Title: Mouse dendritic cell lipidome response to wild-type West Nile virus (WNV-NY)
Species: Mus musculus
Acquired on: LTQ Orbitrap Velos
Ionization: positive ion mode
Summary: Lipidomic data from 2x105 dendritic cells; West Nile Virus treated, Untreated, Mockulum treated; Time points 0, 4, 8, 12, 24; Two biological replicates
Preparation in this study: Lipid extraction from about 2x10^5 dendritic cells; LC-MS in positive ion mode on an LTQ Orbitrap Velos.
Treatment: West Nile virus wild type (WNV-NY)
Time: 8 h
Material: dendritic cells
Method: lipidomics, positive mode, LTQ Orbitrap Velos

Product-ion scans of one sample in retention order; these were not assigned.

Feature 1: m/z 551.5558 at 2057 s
#1 149.1894/2
#2 184.1249/1
#3 247.2579/2
#4 265.2623/1
#5 267.2849/1
#6 270.2438/44
#7 282.2467/100
#8 296.3305/1
#9 353.3039/1
#10 380.7733/1
#11 461.4053/1
#12 476.6631/1
#13 477.3515/1
#14 479.1351/1
#15 491.5066/2
#16 495.2306/6
#17 496.2061/1
#18 508.5298/1
#19 533.5105/6
#20 534.6256/1

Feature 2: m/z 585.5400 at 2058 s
#1 163.0495/4
#2 217.1886/4
#3 219.1931/6
#4 224.1122/7
#5 225.1398/5
#6 305.2343/7
#7 311.3136/15
#8 314.0822/4
#9 315.2473/3
#10 317.0194/5
#11 353.2610/4
#12 356.1067/3
#13 357.0455/6
#14 368.2520/6
#15 371.0228/6
#16 372.3201/38
#17 373.1809/72
#18 374.1050/100
#19 379.2084/3
#20 386.3346/5
#21 391.2601/3
#22 426.2861/3
#23 441.6765/5
#24 449.0569/7
#25 487.4548/4
#26 499.4117/5
#27 522.2728/39
#28 525.3548/6
#29 526.6756/7
#30 529.3469/22
#31 539.3180/3
#32 540.4084/8
#33 553.8110/8
#34 563.2654/7
#35 567.4255/19
#36 568.4885/19

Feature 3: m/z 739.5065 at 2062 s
#1 170.0395/3
#2 203.1293/5
#3 219.1559/60
#4 303.1708/12
#5 388.1811/7
#6 521.3865/100
#7 522.4349/2
#8 533.3303/1
#9 549.2405/1
#10 683.5359/5
#11 721.6510/10

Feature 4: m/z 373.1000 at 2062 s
#1 92.0026/4
#2 93.9962/4
#3 111.0446/5
#4 127.9333/3
#5 170.8310/4
#6 185.9136/4
#7 193.7789/4
#8 196.0426/4
#9 210.1703/4
#10 230.9744/4
#11 268.9982/8
#12 285.0117/25
#13 286.0122/15
#14 286.2544/3
#15 287.0093/100
#16 289.1078/4
#17 301.0625/6
#18 341.2150/33
#19 357.0708/91

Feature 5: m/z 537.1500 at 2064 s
#1 225.1902/1
#2 253.2285/2
#3 256.3135/11
#4 281.1471/24
#5 282.2029/51
#6 283.3383/3
#7 284.3251/1
#8 299.2332/3
#9 300.0911/1
#10 309.3048/3
#11 347.1312/1
#12 351.3230/1
#13 364.2683/1
#14 396.4263/1
#15 407.3722/1
#16 416.1171/1
#17 463.4032/2
#18 464.5507/2
#19 465.4716/3
#20 466.1660/1
#21 477.0892/2
#22 480.4359/1
#23 481.2884/3
#24 493.4828/2
#25 500.4142/2
#26 502.9735/4
#27 504.1329/35
#28 505.3183/2
#29 507.4345/1
#30 518.5231/2
#31 519.4550/22
#32 520.2654/100
#33 521.1623/10
#34 527.9338/1
#35 529.1834/2

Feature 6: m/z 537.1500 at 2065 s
#1 111.0883/1
#2 256.2290/10
#3 265.2592/1
#4 267.2657/2
#5 281.1535/23
#6 282.1516/42
#7 283.2733/2
#8 299.2142/2
#9 311.3025/2
#10 314.3911/1
#11 327.2839/2
#12 351.1919/2
#13 360.3127/1
#14 396.4502/1
#15 423.4807/2
#16 435.4085/1
#17 447.5253/2
#18 464.3756/1
#19 465.4199/2
#20 473.7086/1
#21 476.0257/1
#22 477.4912/2
#23 479.3674/1
#24 491.5581/2
#25 500.3407/2
#26 501.4795/2
#27 502.9326/5
#28 504.1669/30
#29 507.2666/4
#30 518.5964/6
#31 519.9747/100
#32 520.7580/5
#33 521.6158/3
#34 524.2220/2
#35 525.3936/2
#36 529.5106/2

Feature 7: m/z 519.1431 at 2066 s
#1 149.0454/60
#2 208.9009/34
#3 219.1366/32
#4 229.9427/34
#5 293.2233/32
#6 299.0630/100
#7 346.2632/38
#8 387.4699/42
#9 404.1345/32
#10 415.0420/40

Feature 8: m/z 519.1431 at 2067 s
#1 221.1202/1
#2 235.1754/2
#3 237.1083/1
#4 238.1311/1
#5 281.0821/63
#6 293.3514/1
#7 297.2214/2
#8 299.0406/5
#9 311.1795/2
#10 356.2635/1
#11 361.3871/2
#12 368.0858/1
#13 377.4101/2
#14 386.3243/3
#15 393.1024/2
#16 397.3433/1
#17 415.1837/1
#18 417.3742/2
#19 419.4511/2
#20 427.2916/1
#21 431.1932/2
#22 434.2570/1
#23 455.3047/2
#24 461.3340/2
#25 463.2765/6
#26 475.3704/1
#27 477.3019/3
#28 483.4192/2
#29 484.4637/6
#30 490.7709/2
#31 491.7453/2
#32 500.5737/5
#33 501.4211/28
#34 502.4241/17
#35 503.1358/100
#36 510.3434/1

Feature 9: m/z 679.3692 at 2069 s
#1 154.1151/15
#2 160.9710/31
#3 177.1715/15
#4 185.0926/33
#5 210.1294/52
#6 253.1738/25
#7 315.3171/16
#8 318.3258/36
#9 398.2327/18
#10 455.3955/47
#11 460.2708/31
#12 463.4429/31
#13 491.6960/25
#14 497.5847/40
#15 507.5546/26
#16 529.4612/43
#17 549.8641/39
#18 551.5374/54
#19 575.6888/31
#20 576.6341/73
#21 594.4111/50
#22 607.4344/42
#23 616.1318/58
#24 618.5858/45
#25 621.3691/94
#26 622.3949/27
#27 623.4332/79
#28 624.1411/10
#29 641.4629/37
#30 648.4015/29
#31 657.4394/79
#32 661.4819/100
#33 662.5383/39

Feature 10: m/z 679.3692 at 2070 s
#1 183.9291/16
#2 185.1168/7
#3 268.2482/37
#4 292.1661/11
#5 396.8319/20
#6 410.4641/37
#7 461.2626/86
#8 505.5193/64
#9 547.4119/33
#10 567.2596/12
#11 591.2142/16
#12 594.3497/61
#13 605.5984/23
#14 626.5942/29
#15 633.5469/18
#16 658.7180/13
#17 662.3169/75
#18 663.3208/100

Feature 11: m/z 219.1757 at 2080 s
#1 107.0524/9
#2 122.8991/7
#3 135.1208/38
#4 140.9860/100
#5 144.9695/3
#6 149.1483/37
#7 159.1069/4
#8 175.1740/5
#9 177.0195/5
#10 203.1036/91

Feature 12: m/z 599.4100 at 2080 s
#1 120.9830/4
#2 164.1152/3
#3 179.0486/7
#4 214.1354/3
#5 219.1759/89
#6 220.1792/100
#7 221.1823/31
#8 249.8841/4
#9 299.3752/3
#10 313.2742/4
#11 418.4855/3
#12 543.2208/4
